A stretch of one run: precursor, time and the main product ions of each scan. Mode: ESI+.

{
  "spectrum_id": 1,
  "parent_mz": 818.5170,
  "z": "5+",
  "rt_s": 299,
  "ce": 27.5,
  "masses": [283.262,309.280,310.283,409.575,415.168,424.409,2096.295,3460.181],
  "heights": [16,100,21,13,15,15,20,23]
}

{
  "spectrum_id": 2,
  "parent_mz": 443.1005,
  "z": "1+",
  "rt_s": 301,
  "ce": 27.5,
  "masses": [91.948,91.954,108.115,296.818,443.104],
  "heights": [5,8,2,2,100]
}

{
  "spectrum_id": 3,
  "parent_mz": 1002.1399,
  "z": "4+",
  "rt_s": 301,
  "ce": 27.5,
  "masses": [307.264,309.279,310.285,320.809,412.369,424.632,508.387,822.927,3710.955],
  "heights": [14,100,14,9,9,9,11,11,15]
}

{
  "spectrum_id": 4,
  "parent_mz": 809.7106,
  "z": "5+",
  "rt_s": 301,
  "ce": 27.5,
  "masses": [283.265,309.279,310.282,425.869,433.447,467.456,709.811,1685.295],
  "heights": [32,100,30,22,23,22,24,29]
}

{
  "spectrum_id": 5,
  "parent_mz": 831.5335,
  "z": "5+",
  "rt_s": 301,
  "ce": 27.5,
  "masses": [309.278,310.282,397.087,453.437,463.568,521.371,584.292,656.795,688.009,885.441,1035.091,1190.910,2871.467,3488.606],
  "heights": [100,19,15,17,18,17,21,19,23,21,25,25,27,25]
}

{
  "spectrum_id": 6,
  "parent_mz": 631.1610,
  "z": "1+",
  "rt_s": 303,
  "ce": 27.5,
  "masses": [78.956,85.956,91.950,142.940,164.921,167.067,184.075,262.890,395.930,508.345,544.156,577.498,603.173,631.168],
  "heights": [11,11,61,32,88,13,21,25,13,25,16,14,88,100]
}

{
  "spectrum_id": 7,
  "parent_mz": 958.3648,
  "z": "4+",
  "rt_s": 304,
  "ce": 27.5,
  "masses": [272.527,309.279,310.282,405.820,410.676,435.511,452.449,641.257,821.926,937.550,1109.906,3289.735],
  "heights": [9,100,18,11,9,8,10,10,10,13,11,14]
}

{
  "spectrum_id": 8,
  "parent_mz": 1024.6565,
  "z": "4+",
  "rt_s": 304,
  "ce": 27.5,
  "masses": [309.280,310.284,338.208,453.048,474.209,596.531,693.788,1047.905,1972.168,2504.182,3168.211],
  "heights": [100,12,11,14,12,12,13,15,17,16,20]
}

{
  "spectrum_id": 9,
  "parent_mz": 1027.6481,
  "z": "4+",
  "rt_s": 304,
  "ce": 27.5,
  "masses": [309.280,482.462,500.471,997.466,1134.553],
  "heights": [46,69,100,47,54]
}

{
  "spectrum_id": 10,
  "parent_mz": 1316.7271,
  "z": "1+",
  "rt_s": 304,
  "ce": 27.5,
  "masses": [91.948,91.953,99.044,126.055,138.055,144.066,162.851,186.077,204.087,264.269,290.091,320.789],
  "heights": [24,56,15,21,28,22,17,67,100,56,21,18]
}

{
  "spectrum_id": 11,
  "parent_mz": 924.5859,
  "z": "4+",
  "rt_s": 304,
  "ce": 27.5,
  "masses": [283.263,287.821,305.198,307.263,309.248,309.278,493.701,508.407,508.474,885.797,2986.256],
  "heights": [16,20,16,28,18,100,26,23,22,28,27]
}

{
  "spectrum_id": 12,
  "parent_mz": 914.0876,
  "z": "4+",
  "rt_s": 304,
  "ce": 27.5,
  "masses": [299.091,303.766,307.263,309.278,310.286,313.860,508.644,1058.483,2523.672,2992.742,3187.956],
  "heights": [14,15,26,100,22,18,26,19,23,27,24]
}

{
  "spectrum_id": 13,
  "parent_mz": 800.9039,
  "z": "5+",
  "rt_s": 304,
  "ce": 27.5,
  "masses": [309.278,310.284,512.010,711.038,2795.113],
  "heights": [100,21,21,30,26]
}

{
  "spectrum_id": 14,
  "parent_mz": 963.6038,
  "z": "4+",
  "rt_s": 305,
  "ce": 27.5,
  "masses": [280.787,283.264,309.280,310.282,337.326,455.694,476.006,758.091,1185.665,1872.444,3218.815],
  "heights": [12,20,100,24,13,14,12,18,17,19,24]
}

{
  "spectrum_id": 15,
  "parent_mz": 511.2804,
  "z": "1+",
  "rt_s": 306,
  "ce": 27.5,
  "masses": [91.948,91.955,104.108,142.939,316.273,373.227],
  "heights": [22,16,8,100,7,6]
}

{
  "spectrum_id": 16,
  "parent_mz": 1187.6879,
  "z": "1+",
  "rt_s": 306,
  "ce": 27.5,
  "masses": [91.951,120.969,125.157,144.066,186.076,204.087,366.141,869.832],
  "heights": [42,13,13,23,88,100,33,17]
}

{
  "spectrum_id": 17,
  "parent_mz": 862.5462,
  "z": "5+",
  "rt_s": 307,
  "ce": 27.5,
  "masses": [298.267,309.279,310.285,339.927,508.342,510.993,679.484,816.587,862.557,1221.092,1501.767,1512.281],
  "heights": [12,100,25,11,20,13,16,16,90,15,17,19]
}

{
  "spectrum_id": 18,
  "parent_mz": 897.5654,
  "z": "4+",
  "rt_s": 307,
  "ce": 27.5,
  "masses": [256.096,263.374,271.791,309.280,310.284,310.477,332.587,508.474,546.185,709.169,3111.835],
  "heights": [13,13,16,100,17,16,19,19,17,17,24]
}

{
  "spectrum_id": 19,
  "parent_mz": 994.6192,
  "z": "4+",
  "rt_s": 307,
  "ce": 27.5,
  "masses": [309.281,310.282,428.183,520.021,529.178,784.475,1164.000,1377.312,1447.116,3198.988],
  "heights": [100,52,38,46,49,45,48,55,53,75]
}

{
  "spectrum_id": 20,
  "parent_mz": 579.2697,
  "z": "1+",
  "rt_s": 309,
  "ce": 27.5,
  "masses": [51.932,59.972,91.951,104.107,142.939,164.921,184.074,185.078,277.079,328.258,404.957,500.604],
  "heights": [7,8,31,25,31,100,37,11,10,10,9,9]
}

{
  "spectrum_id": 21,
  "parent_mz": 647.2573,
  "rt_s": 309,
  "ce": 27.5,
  "masses": [91.951,142.939,150.972,164.921,184.074,232.909,371.232,575.215],
  "heights": [7,39,3,100,17,38,3,4]
}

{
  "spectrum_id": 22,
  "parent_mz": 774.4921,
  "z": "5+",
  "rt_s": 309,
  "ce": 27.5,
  "masses": [285.253,309.281,310.283,362.942,2475.951,2558.052],
  "heights": [19,100,30,26,33,29]
}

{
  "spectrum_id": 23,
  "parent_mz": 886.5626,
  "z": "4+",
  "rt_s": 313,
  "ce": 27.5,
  "masses": [309.281,310.284,362.076,410.177,848.906,1408.216],
  "heights": [100,17,15,15,17,19]
}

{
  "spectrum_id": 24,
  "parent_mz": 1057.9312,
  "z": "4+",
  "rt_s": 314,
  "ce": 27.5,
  "masses": [309.280,310.284,387.122,508.251,521.109,3019.454,3358.681],
  "heights": [100,16,15,17,14,24,26]
}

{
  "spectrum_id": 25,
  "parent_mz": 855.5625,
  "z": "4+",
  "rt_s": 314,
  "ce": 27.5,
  "masses": [307.264,309.280,310.283,482.964,508.402,557.927,686.312,718.665,805.375,2111.122,2156.765],
  "heights": [12,100,23,8,10,7,8,8,8,11,9]
}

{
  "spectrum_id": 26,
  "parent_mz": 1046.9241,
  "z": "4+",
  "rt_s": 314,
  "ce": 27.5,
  "masses": [309.279,310.285,508.444,596.987,1372.683,1999.351,2714.924],
  "heights": [100,18,14,10,12,13,12]
}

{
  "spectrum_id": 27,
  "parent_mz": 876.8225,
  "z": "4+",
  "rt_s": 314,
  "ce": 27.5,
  "masses": [309.279,310.284,324.000,508.413,518.985,546.999,751.617],
  "heights": [100,31,8,10,10,8,10]
}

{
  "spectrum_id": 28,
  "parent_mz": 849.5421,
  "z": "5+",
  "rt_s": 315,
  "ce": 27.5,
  "masses": [309.280,310.282,405.374,912.043,2320.907,3448.819],
  "heights": [100,36,9,9,12,13]
}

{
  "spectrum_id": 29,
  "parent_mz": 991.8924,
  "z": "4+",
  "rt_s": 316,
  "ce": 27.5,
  "masses": [283.178,307.259,309.279,310.284,356.886,485.379,503.315,510.307,1068.953,1108.050,1534.138,1559.759,1562.727,1879.546,1918.937,2100.680,2162.461,2703.913,2768.601,3576.021],
  "heights": [6,5,100,21,7,7,8,7,7,7,7,9,8,8,8,7,8,9,9,9]
}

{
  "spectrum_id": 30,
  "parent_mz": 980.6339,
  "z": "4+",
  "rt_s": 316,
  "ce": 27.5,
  "masses": [287.285,309.279,309.309,310.284,371.229,458.739,508.462,2565.838],
  "heights": [5,100,6,13,6,5,7,8]
}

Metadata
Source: Mus musculus
MS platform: Thermo Q Exactive Orbitrap
This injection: medium: linoleic acid-enriched diet; material: blood plasma; treatment: dimethyl fumarate; diet: LA; sample source: Plasma; chromatography: Reversed phase; Thermo Acclaim C30 (150 x 2.1mm,3um)
Dataset: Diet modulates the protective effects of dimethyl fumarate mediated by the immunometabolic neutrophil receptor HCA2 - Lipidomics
